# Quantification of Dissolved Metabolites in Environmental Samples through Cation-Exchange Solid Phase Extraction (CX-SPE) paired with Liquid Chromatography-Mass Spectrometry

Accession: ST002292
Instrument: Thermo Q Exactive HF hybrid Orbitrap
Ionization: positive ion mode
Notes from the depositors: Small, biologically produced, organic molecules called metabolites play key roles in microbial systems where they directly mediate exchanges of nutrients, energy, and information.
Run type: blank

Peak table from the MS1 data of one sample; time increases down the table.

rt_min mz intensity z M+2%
3.70 101.108 2.1e4 - -
3.70 180.113 1.8e4 - -
3.70 344.228 1.6e4 - -
3.70 280.984 1.6e4 - -
3.70 524.216 1.5e4 - -
3.70 316.176 1.4e4 - -
3.71 82.049 1.8e4 - -
3.71 152.118 1.8e4 - -
3.71 217.089 1.8e4 - -
3.73 153.066 1.7e4 - -
3.73 141.102 1.7e4 - -
3.73 82.053 1.4e4 - -
3.74 106.053 8.5e4 - -
3.74 145.097 2.4e4 - -
3.74 406.204 2.2e4 - -
3.74 150.091 1.8e4 - -
3.74 209.013 1.6e4 - -
3.74 170.097 1.3e4 - -
3.76 536.166 1.6e4 - -
3.78 193.159 1.7e4 - -
3.78 78.956 1.7e4 - -
3.78 246.134 1.5e4 - -
3.78 77.039 1.5e4 - -
3.79 256.264 2.6e4 - -
3.79 128.071 2.2e4 - -
3.79 70.041 1.5e4 - -
3.79 126.055 1.5e4 - -
3.79 240.232 1.4e4 - -
3.81 126.078 3.1e4 - -
3.81 434.039 2.2e4 - -
3.81 436.343 2.1e4 - -
3.81 115.051 2.1e4 - -
3.81 352.321 2.0e4 - -
3.81 354.337 1.8e4 - -
3.81 316.321 1.8e4 - -
3.81 452.322 1.3e4 - -
3.82 313.996 5.1e4 - -
3.82 411.261 2.2e4 - -
3.82 398.265 2.2e4 - -
3.82 304.175 1.7e4 - -
3.82 212.164 1.6e4 - -
3.82 289.176 1.5e4 - -
3.82 140.959 1.5e4 - -
3.84 195.113 2.0e4 - -
3.84 310.311 1.9e4 - -
3.84 228.215 1.9e4 - -
3.84 340.348 1.8e4 - -
3.84 403.234 1.6e4 - -
3.84 406.222 1.4e4 - -
3.84 331.186 1.3e4 - -
3.86 474.144 2.0e4 - -
3.86 169.097 1.9e4 - -
3.86 170.027 1.6e4 - -
3.86 467.147 1.6e4 - -
3.86 308.197 1.5e4 - -
3.86 121.076 1.4e4 - -
3.86 215.088 1.4e4 - -
3.87 110.097 3.1e4 - -
3.87 416.214 2.8e4 - -
3.87 258.279 2.2e4 - -
3.87 214.180 2.1e4 - -
3.87 180.113 2.1e4 - -
3.87 173.092 1.9e4 - -
3.87 211.169 1.7e4 - -
3.87 147.092 1.7e4 - -
3.89 371.327 2.1e4 - -
3.89 186.149 2.0e4 - -
3.89 216.067 1.7e4 - -
3.89 200.165 1.6e4 - -
3.90 258.243 1.9e4 - -
3.90 165.139 1.8e4 - -
3.90 164.118 1.8e4 - -
3.92 94.046 2.3e4 - -
3.92 137.071 2.1e4 - -
3.92 158.118 1.7e4 - -
3.92 140.107 1.6e4 - -
3.93 244.264 3.3e4 - -
3.93 299.160 2.0e4 - -
3.93 61.062 1.9e4 - -
3.93 198.112 1.8e4 - -
3.93 251.223 1.8e4 - -
3.93 108.081 1.7e4 - -
3.93 421.233 1.7e4 - -
3.93 82.066 1.6e4 - -
3.93 126.055 1.5e4 - -
3.93 140.118 1.5e4 - -
3.93 100.040 1.4e4 - -
3.95 315.301 4.5e4 - -
3.95 421.048 2.0e4 - -
3.95 144.081 1.8e4 - -
3.95 382.201 1.8e4 - -
3.95 141.066 1.7e4 - -
3.95 127.050 1.7e4 - -
3.95 226.211 1.6e4 - -
3.95 344.228 1.5e4 - -
3.95 94.053 1.5e4 - -
3.96 177.113 2.0e4 - -
3.96 319.055 1.7e4 - -
3.96 183.102 1.3e4 - -
3.98 461.139 2.0e4 - -
3.98 135.067 1.8e4 - -
3.98 288.144 1.8e4 - -
3.98 135.044 1.5e4 - -
4.00 170.118 2.3e4 - -
4.00 141.114 2.0e4 - -
4.01 151.123 1.3e4 - -
4.03 475.297 3.1e4 - -
4.03 221.017 2.1e4 - -
4.03 289.249 1.7e4 - -
4.04 161.005 2.3e4 - -
4.04 536.166 1.6e4 - -
4.04 154.123 1.5e4 - -
4.04 316.176 1.4e4 - -
4.06 130.061 2.0e4 - -
4.06 315.158 1.6e4 - -
4.06 167.118 1.5e4 - -
4.06 190.098 1.5e4 - -
4.06 298.176 1.4e4 - -
4.08 434.039 1.9e4 - -
4.08 82.053 1.9e4 - -
4.08 352.321 1.6e4 - -
4.09 349.994 1.6e4 - -
4.09 289.176 1.6e4 - -
4.09 613.246 1.5e4 - -
4.11 126.078 2.9e4 - -
4.11 234.185 2.6e4 - -
4.11 212.258 2.5e4 - -
4.11 445.667 1.8e4 - -
4.11 384.978 1.5e4 - -
4.12 335.159 1.6e4 - -
4.12 406.204 1.4e4 - -
4.14 211.169 1.6e4 - -
4.14 78.956 1.5e4 - -
4.14 121.076 1.3e4 - -
4.14 170.129 1.3e4 - -
4.15 422.203 2.0e4 - -
4.15 111.081 1.9e4 - -
4.15 178.098 1.6e4 - -
4.15 228.215 1.5e4 - -
4.17 82.066 1.6e4 - -
4.18 178.986 2.2e4 - -
4.18 145.986 2.0e4 - -
4.20 194.129 2.3e4 - -
4.20 246.134 1.7e4 - -
4.20 143.118 1.6e4 - -
4.22 227.194 2.0e4 - -
4.22 96.058 1.4e4 - -
4.23 119.086 1.9e4 - -
4.23 550.710 1.8e4 - -
4.23 100.087 1.7e4 - -
4.23 294.134 1.6e4 - -
4.23 164.082 1.5e4 - -
4.23 89.080 1.5e4 - -
4.23 340.072 1.4e4 - -
4.25 182.102 3.9e4 - -
4.25 91.042 2.6e4 - -
4.25 144.081 2.5e4 - -
4.25 155.087 2.0e4 - -
4.25 452.322 2.0e4 - -
4.25 106.066 1.9e4 - -
4.25 134.097 1.9e4 - -
4.25 105.070 1.9e4 - -
4.25 216.124 1.9e4 - -
4.25 164.118 1.6e4 - -
4.25 252.138 1.6e4 - -
4.26 165.076 4.1e4 - -
4.26 369.101 2.7e4 - -
4.26 179.035 2.5e4 - -
4.26 152.107 1.8e4 - -
4.26 85.051 1.8e4 - -
4.26 244.118 1.8e4 - -
4.26 108.045 1.7e4 - -
4.26 217.089 1.7e4 - -
4.26 70.041 1.6e4 - -
4.28 187.058 2.3e4 - -
4.28 89.060 1.9e4 - -
4.28 111.081 1.9e4 - -
4.28 95.050 1.8e4 - -
4.28 255.207 1.7e4 - -
4.28 370.186 1.5e4 - -
4.30 210.134 3.4e4 - -
4.30 722.510 3.4e4 - -
4.30 151.033 2.2e4 - -
4.30 391.190 2.1e4 - -
4.30 493.327 1.9e4 - -
4.30 304.176 1.8e4 - -
4.30 140.118 1.7e4 - -
4.30 128.071 1.7e4 - -
4.30 439.211 1.6e4 - -
4.30 280.984 1.4e4 - -
4.30 340.348 1.4e4 - -
4.31 126.077 3.3e4 - -
4.31 512.504 2.8e4 - -
4.31 312.041 2.6e4 - -
4.31 256.264 2.5e4 - -
4.31 245.096 2.4e4 - -
4.31 108.081 2.2e4 - -
4.31 226.211 2.2e4 - -
4.31 124.040 2.1e4 - -
4.31 211.294 2.1e4 - -
4.31 341.086 1.8e4 - -
4.31 467.147 1.8e4 - -
4.31 140.107 1.8e4 - -
4.31 101.108 1.6e4 - -
4.31 283.166 1.5e4 - -
4.31 197.017 1.5e4 - -
4.31 289.249 1.4e4 - -
4.31 434.039 1.4e4 - -
4.31 170.097 1.3e4 - -
4.33 120.056 2.5e4 - -
4.33 169.097 2.3e4 - -
4.33 127.062 2.0e4 - -
4.33 436.342 1.9e4 - -
4.33 298.176 1.6e4 - -
4.34 61.062 1.6e4 - -
4.36 249.124 1.9e4 - -
4.36 257.165 1.8e4 - -
4.36 228.215 1.5e4 - -
4.36 358.234 1.4e4 - -
4.37 226.108 2.2e4 - -
4.37 177.113 2.2e4 - -
4.37 141.114 1.7e4 - -
4.37 217.089 1.6e4 - -
4.37 115.051 1.4e4 - -
4.39 506.206 2.4e4 - -
4.39 85.040 1.9e4 - -
4.39 78.956 1.9e4 - -
4.39 383.134 1.9e4 - -
4.39 152.118 1.8e4 - -
4.39 410.374 1.8e4 - -
4.39 388.197 1.7e4 - -
4.39 281.150 1.7e4 - -
4.39 151.123 1.5e4 - -
4.39 142.004 1.4e4 - -
4.41 474.145 2.3e4 - -
4.41 144.928 2.3e4 - -
4.41 217.107 2.0e4 - -
4.41 230.118 1.9e4 - -
4.41 708.511 1.8e4 - -
4.41 286.201 1.4e4 - -
4.41 113.046 1.4e4 - -
4.42 101.080 1.7e4 - -
4.42 288.144 1.6e4 - -
4.44 100.087 2.1e4 - -
4.44 241.003 1.7e4 - -
4.44 225.123 1.6e4 - -
4.44 340.123 1.4e4 - -
4.45 128.071 1.8e4 - -
4.45 354.337 1.3e4 - -
4.47 421.048 1.8e4 - -
4.47 352.321 1.8e4 - -
4.48 126.077 2.8e4 - -
4.48 464.172 1.9e4 - -
4.48 88.022 1.8e4 - -
4.50 384.157 2.1e4 - -
4.50 141.102 2.0e4 - -
4.50 182.118 1.8e4 - -
4.50 613.246 1.6e4 - -
4.52 152.071 2.0e4 - -
4.52 82.053 1.7e4 - -
4.52 159.031 1.6e4 - -
4.52 216.124 1.4e4 - -
4.52 202.217 1.3e4 - -
4.53 663.454 2.8e4 - -
4.53 179.064 1.6e4 - -
4.53 105.070 1.6e4 - -
4.53 211.169 1.4e4 - -
4.53 294.206 1.4e4 - -
4.55 128.131 7.8e4 - -
4.55 319.055 5.1e4 - -
4.55 107.967 3.8e4 - -
4.55 180.109 2.6e4 - -
4.55 530.143 2.1e4 - -
4.55 83.050 1.8e4 - -
4.55 94.053 1.6e4 - -
4.55 150.091 1.5e4 - -
4.55 308.197 1.3e4 - -
4.56 166.080 2.5e4 - -
4.56 131.082 1.7e4 - -
4.56 170.097 1.5e4 - -
4.58 410.183 1.9e4 - -
4.58 461.139 1.8e4 - -
4.58 370.234 1.7e4 - -
4.58 121.076 1.7e4 - -
4.58 316.321 1.6e4 - -
4.58 130.061 1.6e4 - -
4.58 193.159 1.5e4 - -
4.58 111.075 1.3e4 - -
4.59 157.142 2.0e4 - -
4.59 355.102 1.7e4 - -
4.59 140.071 1.5e4 - -
4.59 96.058 1.5e4 - -
4.61 381.110 2.9e4 - -
4.61 198.149 2.7e4 - -
4.61 195.113 2.2e4 - -
4.61 105.034 2.1e4 - -
4.61 152.118 2.1e4 - -
4.61 410.374 2.0e4 - -
4.61 258.243 1.9e4 - -
4.61 119.086 1.8e4 - -
4.61 215.103 1.8e4 - -
4.61 371.229 1.8e4 - -
4.61 299.160 1.7e4 - -
4.61 406.204 1.6e4 - -
4.61 251.223 1.5e4 - -
4.63 335.158 1.9e4 - -
4.63 167.118 1.7e4 - -
4.63 524.216 1.6e4 - -
4.63 140.118 1.5e4 - -
4.66 113.046 1.8e4 - -
4.66 216.067 1.6e4 - -
4.66 143.118 1.6e4 - -
4.66 190.097 1.4e4 - -
4.66 388.196 1.4e4 - -
4.67 141.066 2.1e4 - -
4.67 155.087 1.8e4 - -
4.67 102.055 1.6e4 - -
4.67 202.108 1.6e4 - -
4.67 240.123 1.6e4 - -
4.69 182.118 1.6e4 - -
4.71 135.097 8.4e4 - -
4.71 120.102 2.0e4 - -
4.71 135.044 1.7e4 - -
4.71 164.136 1.5e4 - -
4.72 181.102 4.8e4 - -
4.72 134.090 3.7e4 - -
4.72 166.086 2.8e4 - -
4.72 241.003 1.8e4 - -
4.74 230.118 1.8e4 - -
4.75 370.186 1.8e4 - -
4.75 421.049 1.6e4 - -
4.75 246.134 1.6e4 - -
4.75 439.211 1.5e4 - -
4.77 126.077 3.2e4 - -
4.77 680.995 2.6e4 - -
4.77 127.050 2.0e4 - -
4.77 422.203 1.8e4 - -
4.77 304.176 1.5e4 - -
4.78 136.103 2.0e4 - -
4.78 255.207 2.0e4 - -
4.78 227.190 1.5e4 - -
4.80 143.118 1.9e4 - -
4.80 169.097 1.9e4 - -
4.80 145.986 1.8e4 - -
4.81 151.092 3.0e4 - -
4.81 438.193 2.5e4 - -
4.81 170.027 2.1e4 - -
4.81 113.060 2.1e4 - -
4.81 212.258 1.9e4 - -
4.81 434.039 1.9e4 - -
4.81 209.013 1.8e4 - -
4.81 150.091 1.8e4 - -
4.81 210.134 1.7e4 - -
4.81 384.978 1.6e4 - -
4.81 101.108 1.6e4 - -
4.81 119.086 1.6e4 - -
4.81 261.160 1.5e4 - -
4.81 229.072 1.5e4 - -
4.81 708.512 1.4e4 - -
4.83 211.294 2.7e4 - -
4.83 178.986 2.6e4 - -
4.83 212.901 2.3e4 - -
4.83 318.170 2.1e4 - -
4.83 354.337 2.0e4 - -
4.83 159.031 1.7e4 - -
4.83 452.322 1.4e4 - -
4.83 283.166 1.3e4 - -
4.83 134.118 1.3e4 - -
4.85 127.125 3.1e4 - -
4.85 209.129 2.5e4 - -
4.85 310.310 2.3e4 - -
4.85 319.055 1.7e4 - -
4.85 242.284 1.6e4 - -
4.85 294.134 1.6e4 - -
4.85 289.176 1.5e4 - -
4.86 164.118 2.1e4 - -
4.86 82.066 1.8e4 - -
4.86 152.071 1.5e4 - -
4.88 126.077 3.2e4 - -
4.88 182.190 1.8e4 - -
4.88 249.124 1.7e4 - -
4.88 388.197 1.6e4 - -
4.89 282.030 7.0e4 - -
4.89 445.667 2.6e4 - -
4.89 411.261 2.2e4 - -
4.89 164.093 2.2e4 - -
4.89 167.118 1.8e4 - -
4.89 175.140 1.6e4 - -
4.91 191.143 1.4e4 - -
4.92 213.094 9.5e4 - -
4.92 236.128 2.9e4 - -
4.92 484.177 2.2e4 - -
4.92 212.164 1.8e4 - -
4.94 137.082 2.6e4 - -
4.94 179.035 2.2e4 - -
4.94 82.053 1.8e4 - -
4.94 61.062 1.8e4 - -
4.94 82.049 1.7e4 - -
4.94 257.165 1.6e4 - -
4.94 225.123 1.5e4 - -
